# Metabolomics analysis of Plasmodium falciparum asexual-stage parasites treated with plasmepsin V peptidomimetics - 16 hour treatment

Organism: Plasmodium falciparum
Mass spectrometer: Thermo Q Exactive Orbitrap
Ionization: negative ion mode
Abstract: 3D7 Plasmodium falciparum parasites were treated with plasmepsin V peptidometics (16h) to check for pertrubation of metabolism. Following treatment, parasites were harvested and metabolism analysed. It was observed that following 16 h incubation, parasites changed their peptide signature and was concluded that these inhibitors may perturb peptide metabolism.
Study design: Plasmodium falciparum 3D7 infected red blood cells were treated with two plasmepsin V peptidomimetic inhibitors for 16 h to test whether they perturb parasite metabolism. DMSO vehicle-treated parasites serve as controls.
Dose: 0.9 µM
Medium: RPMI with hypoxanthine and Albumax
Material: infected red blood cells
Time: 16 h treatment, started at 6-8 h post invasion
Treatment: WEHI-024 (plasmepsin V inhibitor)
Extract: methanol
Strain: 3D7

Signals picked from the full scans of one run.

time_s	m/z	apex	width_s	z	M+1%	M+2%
248	205.160	7.9e5	29	1	17	-
248	735.531	4.4e5	28	-	-	-
249	209.095	7.0e5	11	-	-	-
250	761.549	4.0e5	21	-	-	-
251	763.565	2.3e6	31	1	26	-
252	177.092	4.2e5	25	-	-	-
255	143.108	5.4e6	17	1	9	-
256	343.130	4.3e5	15	-	-	-
258	164.072	3.8e5	11	-	-	-
259	584.357	3.1e6	18	1	33	7
260	208.062	3.3e6	10	1	10	-
260	486.344	7.2e5	17	-	-	-
261	224.093	1.4e6	10	1	14	-
261	582.342	7.9e5	17	1	38	-
261	488.359	6.1e5	18	-	-	-
261	500.278	4.5e5	15	1	31	-
262	284.114	7.5e5	8	1	13	-
262	668.341	4.3e5	16	1	35	-
263	242.176	4.5e5	8	1	9	-
264	460.328	7.4e5	18	1	27	-
264	391.285	5.8e5	10	1	36	-
264	478.294	4.3e5	16	1	28	-
265	556.326	2.9e6	16	-	-	-
265	155.108	4.2e5	25	1	8	-
267	557.330	8.6e5	16	1	23	-
267	640.309	3.6e5	14	-	-	-
268	313.120	4.4e6	9	1	17	2
268	335.101	5.3e5	7	1	10	-
269	129.092	2.1e6	7	1	8	-
269	255.114	8.6e5	9	1	19	-
269	268.083	6.0e5	7	1	15	-
269	331.130	4.9e5	9	1	21	-
271	452.281	4.0e5	15	-	-	-
274	171.103	4.4e5	13	-	-	-
276	713.475	1.4e6	8	1	32	34
276	237.125	7.5e5	7	-	-	-
277	178.051	5.1e6	5	1	10	-
277	677.499	3.5e6	7	1	42	9
277	739.500	3.1e6	7	1	47	12
277	254.103	1.3e6	5	-	-	-
